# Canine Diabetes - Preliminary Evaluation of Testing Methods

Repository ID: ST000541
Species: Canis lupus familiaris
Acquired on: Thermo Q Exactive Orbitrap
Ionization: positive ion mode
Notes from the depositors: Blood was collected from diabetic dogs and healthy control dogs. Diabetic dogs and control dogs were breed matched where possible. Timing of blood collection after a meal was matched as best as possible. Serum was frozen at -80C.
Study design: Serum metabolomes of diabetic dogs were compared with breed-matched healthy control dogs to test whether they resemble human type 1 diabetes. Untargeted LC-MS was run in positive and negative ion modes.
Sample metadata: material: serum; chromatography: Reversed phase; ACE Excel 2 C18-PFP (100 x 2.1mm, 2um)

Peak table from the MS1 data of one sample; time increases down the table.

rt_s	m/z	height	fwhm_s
41	822.5549	2.0e5	2
41	84.9111	1.9e5	2
41	682.5852	1.8e5	2
41	818.5623	1.8e5	1
41	121.9742	1.7e5	2
41	440.7244	1.4e6	2
41	448.7561	1.2e6	2
41	442.7214	1.2e6	2
41	438.7275	7.6e5	2
41	568.6675	6.4e5	2
41	506.7148	6.0e5	2
41	634.6578	5.2e5	2
41	398.7397	5.1e5	2
41	574.7018	4.5e5	2
41	444.7183	4.4e5	2
41	558.6383	4.4e5	2
41	454.7470	4.3e5	2
41	328.8012	4.0e5	2
41	466.7273	4.0e5	2
41	416.8001	4.0e5	2
41	626.6255	3.8e5	2
41	624.6292	3.6e5	2
41	502.6770	3.5e5	2
41	270.8427	3.2e5	2
41	580.6920	3.2e5	2
41	534.7146	2.8e5	2
41	564.6732	2.8e5	2
41	696.6100	2.6e5	2
41	810.5291	2.4e5	2
41	642.6899	2.4e5	2
41	202.8559	2.3e5	2
41	135.9770	2.2e5	1
41	812.5258	2.2e5	1
41	684.5834	2.1e5	2
41	192.9983	2.0e5	2
41	592.6732	1.9e5	1
41	582.6441	1.9e5	2
41	526.6840	1.9e5	2
41	165.9875	1.9e5	2
41	754.5678	1.8e5	2
41	584.6422	1.8e5	1
41	282.8227	1.3e6	2
41	280.8257	1.3e6	2
41	290.8545	9.4e5	2
41	340.7812	8.3e5	2
41	348.8129	7.1e5	2
41	408.7684	6.6e5	2
41	122.9244	6.6e5	2
41	338.7841	6.0e5	2
41	156.8772	5.8e5	2
41	358.8416	5.1e5	2
41	406.7714	4.9e5	2
41	418.7973	4.4e5	2
41	396.7432	4.0e5	2
41	456.6983	3.4e5	2
41	524.6861	2.5e5	2
41	464.7304	2.2e5	2
41	464.7759	1.9e5	2
41	632.6606	1.9e5	2
41	602.7013	1.9e5	2
42	350.8099	7.3e5	2
42	292.8515	6.9e5	2
42	114.8929	6.4e5	2
42	360.8387	3.9e5	2
42	476.7562	3.1e5	2
42	468.7246	2.6e5	2
42	474.7588	2.5e5	2
42	166.9061	2.2e5	2
42	284.0014	2.0e5	1
42	100.9169	2.0e5	2
42	287.0695	1.2e6	1
42	268.0273	7.1e5	1
42	218.0419	5.2e5	1
42	226.8612	5.1e5	3
42	336.0145	5.0e5	1
42	164.9089	4.5e5	2
42	214.0559	3.6e5	1
42	255.9773	3.1e5	1
42	238.8410	2.6e5	1
42	180.0740	2.6e5	1
42	79.9897	2.1e5	2
42	183.1102	2.0e5	1
42	240.8384	1.8e5	1
42	202.0682	9.1e5	1
42	179.0900	8.1e5	1
42	211.1412	7.3e5	1
42	185.9596	5.3e5	2
42	186.0732	4.6e5	1
42	152.0680	3.3e5	1
42	458.6959	3.1e5	2
42	237.9723	2.8e5	2
42	138.0524	2.6e5	1
42	149.9926	1.9e5	1
42	150.0135	1.1e6	2
42	212.8386	9.8e5	2
42	214.8356	9.7e5	2
42	154.8801	7.5e5	2
42	271.0395	5.8e5	1
42	556.6411	4.3e5	2
42	216.8335	3.6e5	2
42	560.6353	3.3e5	2
42	209.0898	3.1e5	3
42	112.0366	2.4e5	1
42	554.6434	1.9e5	2
42	276.7886	1.8e5	2
42	490.6512	1.3e6	1
42	270.7970	1.3e6	2
42	128.0316	1.2e6	1
42	488.6541	1.1e6	1
42	434.6898	1.1e6	1
42	260.8141	1.1e6	2
42	376.7312	9.7e5	1
42	428.6982	8.8e5	1
42	274.7910	8.5e5	2
42	548.6097	8.4e5	1
42	492.6487	8.1e5	1
42	390.7080	7.9e5	1
42	330.7524	7.7e5	1
42	388.7105	7.3e5	1
42	76.0393	7.3e5	1
42	546.6125	6.9e5	1
42	446.6694	5.9e5	1
42	448.6664	5.9e5	1
42	332.7495	5.2e5	1
42	328.7555	4.6e5	1
42	257.9982	3.8e5	1
42	386.7140	3.7e5	1
42	162.0754	3.7e5	1
42	436.6861	3.6e5	1
42	450.6639	2.9e5	1
42	403.8157	2.5e5	1
42	207.9715	2.2e5	1
42	334.7461	2.1e5	1
43	494.8415	1.3e6	1
43	227.9435	1.1e6	1
43	177.0244	9.2e5	2
43	146.0811	8.6e5	1
43	176.1153	8.3e5	1
43	492.8442	7.7e5	1
43	109.0759	6.5e5	1
43	496.8390	6.5e5	1
43	157.0736	5.9e5	1
43	287.8996	5.4e5	1
43	206.1012	5.3e5	1
43	343.8606	4.9e5	1
43	221.9880	4.7e5	1
43	345.8570	4.5e5	1
43	162.1599	4.4e5	1
43	328.9977	3.7e5	1
43	259.0275	3.4e5	2
43	229.9405	3.4e5	1
43	70.0649	3.1e5	1
43	184.1081	2.9e5	1
43	171.9811	2.5e5	1
43	125.0709	2.0e5	1
43	436.8828	1.9e5	1
43	225.0338	1.2e6	2
43	306.9567	1.1e6	1
43	207.0134	8.5e5	2
43	285.9020	7.8e5	1
43	364.9152	7.0e5	1
43	308.9532	6.9e5	1
43	380.9215	6.7e5	1
43	250.9955	6.5e5	1
43	366.9123	6.0e5	1
43	322.9626	6.0e5	1
43	316.9851	3.9e5	1
43	482.8286	3.2e5	1
43	334.9422	3.0e5	1
43	368.9089	2.6e5	1
43	172.0575	2.4e5	2
43	264.9727	2.4e5	1
43	422.8741	2.0e5	1
43	355.1532	1.8e5	1
43	350.0483	7.5e5	1
43	244.0786	5.4e5	2
43	101.0595	5.2e5	1
43	371.1026	4.7e5	1
43	408.0066	4.4e5	1
43	429.0617	4.4e5	1
43	124.8971	3.6e5	1
43	499.0324	3.5e5	1
43	246.0938	3.4e5	1
43	149.9992	2.9e5	1
43	501.0297	2.2e5	1
43	88.0393	2.1e5	2
43	139.0753	1.8e5	1
43	115.0753	5.7e5	3
43	338.0354	5.4e5	1
43	150.0756	5.2e5	2
43	359.0908	5.2e5	1
43	316.0545	5.2e5	1
43	337.1085	4.9e5	2
43	129.0909	4.8e5	2
43	271.0774	4.1e5	1
43	167.0212	3.4e5	2
43	89.0345	2.2e5	2
43	111.0803	2.1e5	2
43	131.0471	1.9e5	2
43	265.0686	7.5e5	2
